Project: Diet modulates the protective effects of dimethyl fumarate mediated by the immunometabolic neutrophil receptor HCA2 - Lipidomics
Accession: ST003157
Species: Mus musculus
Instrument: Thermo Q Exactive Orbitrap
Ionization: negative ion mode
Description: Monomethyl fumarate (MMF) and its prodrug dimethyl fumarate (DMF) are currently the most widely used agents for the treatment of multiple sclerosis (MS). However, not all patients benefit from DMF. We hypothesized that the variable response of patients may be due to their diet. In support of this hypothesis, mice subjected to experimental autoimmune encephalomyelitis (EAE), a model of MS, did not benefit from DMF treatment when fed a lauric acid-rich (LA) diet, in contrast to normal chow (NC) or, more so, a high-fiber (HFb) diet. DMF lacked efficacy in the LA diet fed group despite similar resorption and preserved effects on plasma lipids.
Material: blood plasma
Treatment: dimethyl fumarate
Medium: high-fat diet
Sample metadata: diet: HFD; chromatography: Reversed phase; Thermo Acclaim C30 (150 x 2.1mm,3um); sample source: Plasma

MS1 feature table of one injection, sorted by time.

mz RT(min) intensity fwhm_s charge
622.618 17.18 6.9e5 10 1
685.614 17.18 3.6e5 12 1
658.595 17.18 3.1e5 10 1
1002.756 17.18 5.5e4 14 1
706.640 17.22 1.5e5 12 1
660.633 17.22 8.4e4 11 1
723.630 17.22 4.9e4 9 -
810.643 17.24 8.2e4 27 1
836.657 17.24 5.7e4 11 1
696.611 17.24 5.6e4 11 -
844.647 17.24 4.6e4 17 -
857.680 17.27 8.5e4 37 -
952.743 17.27 4.1e4 12 1
982.677 17.30 1.3e5 15 1
1254.625 17.30 4.7e4 15 1
744.609 17.30 4.3e4 7 -
914.690 17.33 6.4e5 17 1
756.594 17.33 1.3e5 9 1
1050.665 17.33 8.9e4 15 1
1118.654 17.33 7.2e4 15 1
1186.640 17.33 5.5e4 15 1
1322.615 17.33 4.7e4 15 1
777.643 17.33 4.1e4 9 -
729.639 17.36 5.5e5 10 1
984.746 17.36 4.2e5 12 1
677.554 17.36 4.2e5 9 1
555.480 17.36 1.5e5 11 1
826.626 17.36 1.2e5 9 1
858.712 17.36 1.1e5 9 -
780.636 17.36 1.1e5 10 1
1052.733 17.36 1.0e5 11 1
756.675 17.36 8.4e4 10 1
863.716 17.36 7.0e4 15 -
822.641 17.36 6.3e4 8 1
974.764 17.36 6.0e4 11 1
960.830 17.36 6.0e4 9 1
830.547 17.36 5.9e4 9 -
812.702 17.36 5.6e4 9 -
1120.719 17.36 5.5e4 10 1
828.545 17.36 5.4e4 7 -
1024.850 17.36 4.0e4 12 1
694.639 17.39 1.0e5 18 -
894.663 17.39 4.9e4 12 1
1078.747 17.39 4.5e4 15 1
1010.763 17.41 2.6e5 13 1
794.600 17.41 1.9e5 10 1
724.650 17.41 1.2e5 11 1
796.522 17.41 1.1e5 10 1
762.529 17.41 1.1e5 11 1
779.540 17.41 7.8e4 10 -
928.801 17.41 6.5e4 10 1
762.561 17.41 5.8e4 8 -
749.613 17.41 4.7e4 10 -
978.760 17.41 4.2e4 15 1
716.542 17.41 4.0e4 10 -
804.578 17.41 3.9e4 86 -
664.628 17.45 5.9e4 11 1
714.544 17.45 4.2e4 10 -
1072.762 17.45 3.9e4 11 1
943.707 17.47 4.6e4 15 -
813.689 17.50 9.0e4 15 1
1028.777 17.50 6.0e4 10 1
836.659 17.52 7.3e4 10 1
1037.782 17.55 5.2e4 39 -
870.710 17.58 3.2e5 11 1
824.704 17.58 1.2e5 10 1
887.696 17.58 4.4e4 11 1
784.627 17.60 6.2e4 20 1
960.750 17.63 8.3e5 11 1
1028.736 17.63 1.7e5 9 1
812.660 17.63 9.4e4 11 1
1096.723 17.63 8.4e4 11 1
1191.788 17.63 7.9e4 21 1
1232.696 17.63 5.8e4 11 1
1300.685 17.63 4.7e4 10 1
1123.789 17.66 1.5e5 19 1
678.646 17.66 9.7e4 8 1
1164.711 17.66 6.8e4 11 1
1009.754 17.66 6.3e4 11 -
986.764 17.68 4.6e5 15 1
900.713 17.68 7.4e4 24 1
1060.778 17.68 5.6e4 17 1
1122.735 17.68 4.8e4 12 -
1190.723 17.68 4.5e4 15 -
834.645 17.71 1.3e5 11 1
1048.766 17.71 1.2e5 12 1
1054.749 17.71 8.7e4 13 1
1009.803 17.73 7.8e4 17 1
1059.768 17.73 4.0e4 14 -
982.800 17.77 9.8e4 9 1
1149.804 17.77 8.3e4 23 1
682.640 17.80 4.7e5 11 1
636.634 17.80 2.7e5 9 1
786.643 17.80 1.9e5 17 1
699.630 17.80 1.6e5 11 1
672.611 17.80 1.5e5 11 1
652.629 17.80 9.7e4 9 1
720.656 17.80 6.8e4 10 1
854.632 17.80 5.2e4 17 1
1050.781 17.80 4.6e4 15 -
936.749 17.84 8.6e4 12 1
848.680 17.86 4.2e4 20 1
1036.778 17.89 8.4e4 36 -
1035.767 17.89 3.8e4 18 -
1024.766 17.92 5.1e4 18 1
716.636 17.92 5.0e4 14 1
743.656 17.92 3.9e4 14 1
836.657 17.95 2.1e5 12 1
680.659 17.95 1.4e5 14 1
726.665 17.95 1.3e5 16 1
875.696 17.95 7.4e4 26 -
963.766 17.95 7.1e4 18 1
1054.742 17.95 7.0e4 12 1
904.645 17.95 5.3e4 9 1
672.862 17.95 3.9e4 129 -
808.615 17.97 5.4e5 10 1
762.625 17.97 2.9e5 10 1
1344.275 17.97 2.7e5 9 1
1334.245 17.97 2.6e5 9 1
708.653 17.97 2.5e5 10 1
810.537 17.97 2.4e5 10 1
776.544 17.97 2.4e5 10 1
728.558 17.97 1.3e5 10 1
776.576 17.97 1.2e5 10 1
771.665 17.97 9.1e4 10 1
1146.816 17.97 6.8e4 10 -
1132.802 17.97 6.2e4 17 -
1351.178 17.97 4.9e4 7 -
1200.787 17.97 4.9e4 13 -
972.632 17.97 4.1e4 9 1
738.664 18.01 3.1e5 10 1
942.814 18.01 1.7e5 10 1
694.575 18.01 8.9e4 11 -
392.391 18.01 6.0e4 10 -
694.587 18.01 5.7e4 10 -
648.575 18.01 5.2e4 11 -
1086.787 18.01 4.5e4 10 1
782.917 18.01 4.4e4 137 -
1085.784 18.01 4.0e4 13 -
1004.772 18.03 1.5e5 12 1
924.710 18.03 1.4e5 19 1
874.693 18.03 1.3e5 24 -
793.555 18.03 1.2e5 17 1
1064.814 18.03 1.1e5 20 -
783.526 18.03 7.4e4 11 1
1074.778 18.03 4.4e4 26 1
707.615 18.03 4.0e4 9 -
1072.759 18.06 4.5e4 8 -
884.724 18.09 1.9e5 10 1
838.717 18.09 5.4e4 8 1
974.764 18.09 4.2e4 14 1
758.610 18.09 4.0e4 12 -
890.691 18.11 1.5e5 20 1
887.727 18.11 1.5e5 17 1
812.658 18.11 1.0e5 10 1
1030.788 18.11 5.8e4 15 1
916.707 18.20 1.7e5 20 1
980.776 18.20 7.3e4 13 1
1012.780 18.25 4.4e5 13 1
1080.767 18.25 9.3e4 13 1
1148.754 18.25 5.0e4 14 1
1216.742 18.25 4.2e4 14 1
650.650 18.34 5.8e5 11 1
686.627 18.34 3.5e5 11 1
713.646 18.34 3.4e5 11 1
1038.794 18.34 1.3e5 16 1
810.633 18.34 5.8e4 9 1
666.645 18.34 5.2e4 11 1
868.746 18.38 2.2e5 8 1
885.736 18.38 6.3e4 13 -
858.718 18.38 5.5e4 8 -
740.682 18.41 1.4e5 14 1
694.676 18.41 1.2e5 12 1
886.740 18.41 6.5e4 10 -
794.627 18.44 4.0e5 11 1
730.653 18.44 4.7e4 12 1
986.800 18.46 7.7e4 93 1
985.800 18.46 6.3e4 15 -
1151.821 18.49 1.3e5 15 1
708.656 18.52 6.1e5 10 1
1056.767 18.52 2.3e5 12 1
698.627 18.52 2.1e5 10 1
1124.754 18.52 1.2e5 12 1
1192.742 18.52 1.1e5 12 1
938.764 18.52 9.8e4 10 1
1260.728 18.52 9.2e4 12 1
1037.785 18.52 5.3e4 10 -
1464.690 18.52 4.6e4 12 1
1532.677 18.52 3.9e4 12 1
662.650 18.55 3.0e5 10 1
725.646 18.55 1.9e5 10 1
1011.819 18.55 1.3e5 18 1
1328.715 18.55 7.3e4 12 1
1396.702 18.55 5.5e4 10 1
1026.781 18.55 3.9e4 13 -
1014.795 18.57 3.0e5 42 1
844.746 18.57 1.1e5 9 1
1082.781 18.57 7.1e4 29 1
870.757 18.57 5.2e4 23 1
1010.843 18.63 1.2e5 84 -
